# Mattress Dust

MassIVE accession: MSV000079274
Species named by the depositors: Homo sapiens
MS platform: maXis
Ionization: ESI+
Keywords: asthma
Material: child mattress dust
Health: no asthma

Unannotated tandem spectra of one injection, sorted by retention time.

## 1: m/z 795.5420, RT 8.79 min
- ABUNDANT: 795.5419
- LOW ABUNDANCE: 133.0857 425.2141

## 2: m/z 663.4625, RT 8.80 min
- ABUNDANT: 663.4630
- LOW ABUNDANCE: 133.0872

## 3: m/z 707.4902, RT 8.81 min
- ABUNDANT: 707.4891
- LOW ABUNDANCE: 704.4399

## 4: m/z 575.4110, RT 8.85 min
- ABUNDANT: 575.4117
- LOW ABUNDANCE: 133.0867

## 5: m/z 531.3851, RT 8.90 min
- ABUNDANT: 531.3843

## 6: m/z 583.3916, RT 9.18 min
- ABUNDANT: 583.3894
- LOW ABUNDANCE: 133.0874 175.1283 389.2538

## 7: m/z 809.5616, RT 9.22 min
- ABUNDANT: 809.5599
- LOW ABUNDANCE: 184.0731 471.2352

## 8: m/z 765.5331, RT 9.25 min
- ABUNDANT: 765.5331

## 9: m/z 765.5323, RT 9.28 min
- ABUNDANT: 765.5317
- LOW ABUNDANCE: 184.0773

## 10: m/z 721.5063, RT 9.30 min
- ABUNDANT: 721.5055
- LOW ABUNDANCE: 133.0869

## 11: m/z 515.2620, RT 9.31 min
- ABUNDANT: 515.2609
- LOW ABUNDANCE: 133.0854 142.9386 177.1096 239.1502 395.3137 435.3049

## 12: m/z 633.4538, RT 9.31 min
- ABUNDANT: 633.4535
- LOW ABUNDANCE: 631.4036

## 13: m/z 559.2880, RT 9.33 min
- ABUNDANT: 559.2873
- LOW ABUNDANCE: 142.9386 439.3371 440.3392 479.3340

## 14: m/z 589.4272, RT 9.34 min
- ABUNDANT: 589.4277
- LOW ABUNDANCE: 411.3604

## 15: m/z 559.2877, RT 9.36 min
- ABUNDANT: 559.2878
- LOW ABUNDANCE: 177.1143 439.3374 479.3330

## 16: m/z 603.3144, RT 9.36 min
- ABUNDANT: 603.3138
- LOW ABUNDANCE: 483.3625 523.3563 600.4420 601.3903 601.4366 601.7231

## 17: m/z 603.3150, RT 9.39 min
- ABUNDANT: 603.3137
- LOW ABUNDANCE: 133.0851 177.1123 483.3641 484.3654 600.3951 600.4396 601.3759 601.4402 601.7279

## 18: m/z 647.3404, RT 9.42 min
- ABUNDANT: 647.3400
- LOW ABUNDANCE: 133.0878 527.3912 644.4704 645.4703

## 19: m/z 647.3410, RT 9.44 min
- ABUNDANT: 647.3389
- LOW ABUNDANCE: 133.0876 177.1128 527.3846 644.4679 645.4755

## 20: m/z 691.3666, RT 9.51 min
- ABUNDANT: 691.3660
- LOW ABUNDANCE: 133.0857 173.1550 325.2676 571.4134 572.4229 689.4568

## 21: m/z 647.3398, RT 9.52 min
- ABUNDANT: 647.3406
- LOW ABUNDANCE: 133.0860 147.1001 527.3941

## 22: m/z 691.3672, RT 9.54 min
- ABUNDANT: 691.3671
- LOW ABUNDANCE: 133.0865 571.4182

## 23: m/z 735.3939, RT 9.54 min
- ABUNDANT: 735.3931
- LOW ABUNDANCE: 133.0829 379.2792 732.7977

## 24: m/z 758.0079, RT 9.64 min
- ABUNDANT: 184.0742
- LESS ABUNDANT: 133.0862 144.0760
- LOW ABUNDANCE: 166.0899 177.1129 185.0740 188.1043 333.1876 457.3226

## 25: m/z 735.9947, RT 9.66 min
- ABUNDANT: 133.0868 144.0777 177.1109 188.1012 333.1915
- LESS ABUNDANT: 221.1372 313.3077 419.2278 421.2401 733.1390

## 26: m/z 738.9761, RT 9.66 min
- ABUNDANT: 738.9738
- LOW ABUNDANCE: 133.0850 144.0760 166.0890 177.1121 210.1144 377.2131 735.5205 736.5270

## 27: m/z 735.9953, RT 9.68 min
- ABUNDANT: 133.0850 144.0777 177.1138
- LESS ABUNDANT: 117.0906 188.1019 210.1178 221.1390 333.1896 377.2097 441.3205 733.1398 733.4789 735.9995

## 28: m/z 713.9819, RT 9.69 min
- ABUNDANT: 133.0853 177.1120
- LESS ABUNDANT: 102.0668 134.0880 144.0767 166.0919 188.1029 210.1172 221.1411 289.1649 333.1915 377.2144 419.2254 701.3931

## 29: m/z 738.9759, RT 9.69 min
- ABUNDANT: 738.9733
- LESS ABUNDANT: 735.5227 736.5251
- LOW ABUNDANCE: 133.0873 144.0761 166.0909 177.1117 188.1022 221.1368 377.2165 735.9980

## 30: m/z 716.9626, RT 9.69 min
- ABUNDANT: 716.9624
- LOW ABUNDANCE: 102.0661 117.0894 133.0860 144.0755 177.1117 178.1199 289.1651 333.1903 377.2112

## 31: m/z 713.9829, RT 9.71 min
- ABUNDANT: 133.0862 144.0770 166.0906 177.1129
- LESS ABUNDANT: 117.0976 188.1027 221.1411 265.1616 309.2006 333.1915 377.2141 378.2157 397.2472 421.2438 501.3367

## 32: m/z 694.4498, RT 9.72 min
- ABUNDANT: 694.4465
- LESS ABUNDANT: 691.4956 692.4995
- LOW ABUNDANCE: 133.0871 144.0773 166.0904 177.1120 178.1165 188.1027 333.1873 377.2112 421.2440

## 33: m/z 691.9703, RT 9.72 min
- ABUNDANT: 133.0858 144.0764 166.0906 177.1126 188.1044
- LESS ABUNDANT: 124.0796 134.0913 178.1174 210.1151 221.1428 254.1458 289.1615 322.2417 331.1692 333.1883 377.2144 421.2413 463.2606 485.3397

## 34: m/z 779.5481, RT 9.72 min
- ABUNDANT: 779.5487
- LOW ABUNDANCE: 184.0736 493.2936 694.4444 694.9444

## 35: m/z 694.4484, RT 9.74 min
- ABUNDANT: 694.4473
- LESS ABUNDANT: 691.4959 692.4959
- LOW ABUNDANCE: 133.0863 144.0787 166.0894 177.1150 188.1024 210.1159 221.1431 283.2646 289.1622 311.2912 333.1908 377.2132 413.2922 421.2415 657.3696

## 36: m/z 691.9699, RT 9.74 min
- ABUNDANT: 133.0856 166.0901 177.1122
- LESS ABUNDANT: 131.0679 144.0773 188.1047 210.1178 221.1389 232.1292 289.1633 300.2288 333.1891 377.2163 421.2395 657.3846

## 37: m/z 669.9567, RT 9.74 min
- ABUNDANT: 133.0870 144.0776 166.0897 177.1138
- LESS ABUNDANT: 146.0917 188.1032 210.1190 221.1390 289.1638 311.2895 333.1858 377.2128 378.2138 419.2229 457.3130 487.3105

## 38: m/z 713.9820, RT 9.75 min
- ABUNDANT: 283.2632
- LOW ABUNDANCE: 133.0865 161.1189 284.2656 672.9461

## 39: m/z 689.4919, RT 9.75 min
- ABUNDANT: 133.0850 177.1125
- LESS ABUNDANT: 117.0892 144.0777 178.1102 188.1046 210.1132 211.2393 221.1406 377.2177 669.5083 686.5394
- LOW ABUNDANCE: 421.2425

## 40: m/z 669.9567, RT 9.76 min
- ABUNDANT: 133.0861 177.1116 283.2632
- LESS ABUNDANT: 144.0762 166.0901 188.1032 221.1390 333.1880 377.2114 421.2454 427.2999 485.3495
- LOW ABUNDANCE: 117.0920 131.0704 155.1000 175.0995 178.1170 199.0945 311.2989 313.3146 334.1898 471.3257 499.3587 515.3665 551.3007 613.3282 657.3583

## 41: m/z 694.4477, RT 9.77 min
- ABUNDANT: 691.4956 692.4980 694.4458
- LOW ABUNDANCE: 133.0853 144.0793 166.0890 283.2635

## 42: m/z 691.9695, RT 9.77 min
- ABUNDANT: 133.0862 166.0933 177.1134 377.2082 650.9188 689.1165 689.4429 690.4245

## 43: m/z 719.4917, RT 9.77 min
- ABUNDANT: 719.4910
- LOW ABUNDANCE: 184.0726

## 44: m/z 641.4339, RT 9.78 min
- ABUNDANT: 641.4333
- LOW ABUNDANCE: 117.0927 133.0855 144.0778 177.1125 283.2675 289.1621 331.2101 389.2532 415.2526 447.2961 505.3312 563.3757 564.3842

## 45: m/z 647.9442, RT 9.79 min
- ABUNDANT: 133.0863 177.1122
- LESS ABUNDANT: 117.0915 144.0779 166.0898 210.1138 221.1385 232.1312 333.1893 377.2131 421.2360 645.4161 646.4210
- LOW ABUNDANCE: 155.0978 188.1007 289.1632 378.2161 419.2234 441.3110 507.2757 611.3192

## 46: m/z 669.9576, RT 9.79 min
- ABUNDANT: 283.2635
- LESS ABUNDANT: 133.0869 284.2656
- LOW ABUNDANCE: 117.0907 144.0783 166.0889 177.1127 188.1031 333.1884 377.2121 443.2961

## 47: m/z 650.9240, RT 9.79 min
- ABUNDANT: 650.9229
- LESS ABUNDANT: 647.4703 648.4734
- LOW ABUNDANCE: 117.0954 133.0862 144.0773 166.0905 177.1126 188.1028 221.1372 283.2642 289.1615 333.1887 377.2149 421.2404 457.3069

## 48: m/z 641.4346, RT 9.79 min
- ABUNDANT: 641.4343
- LOW ABUNDANCE: 117.0910 133.0853 177.1127 283.2623 313.1979 377.2158 389.2492 447.2941 448.2965 505.3353 563.3796 621.4222 625.4872

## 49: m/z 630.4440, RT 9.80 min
- ABUNDANT: 628.4074 628.9089
- LOW ABUNDANCE: 117.0898 133.0852 175.1323 313.2008 331.2081 371.2429 389.2509 390.2573 447.2909 448.2941 505.3296 506.3429 563.3763 564.3783 621.4177

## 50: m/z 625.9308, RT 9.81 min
- ABUNDANT: 283.2641
- LESS ABUNDANT: 133.0864 144.0763 177.1120 284.2690
- LOW ABUNDANCE: 117.0903 166.0914 188.1038 221.1378 232.1350 285.2690 289.1638 305.1566 333.1902 375.1987 377.2141 413.2829 421.2375 441.3254 457.3134 459.2899 613.3380

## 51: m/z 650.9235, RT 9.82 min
- ABUNDANT: 647.4697 648.4742 650.9214
- LOW ABUNDANCE: 133.0855 166.0904 177.1126 210.1191 283.2610 377.2174
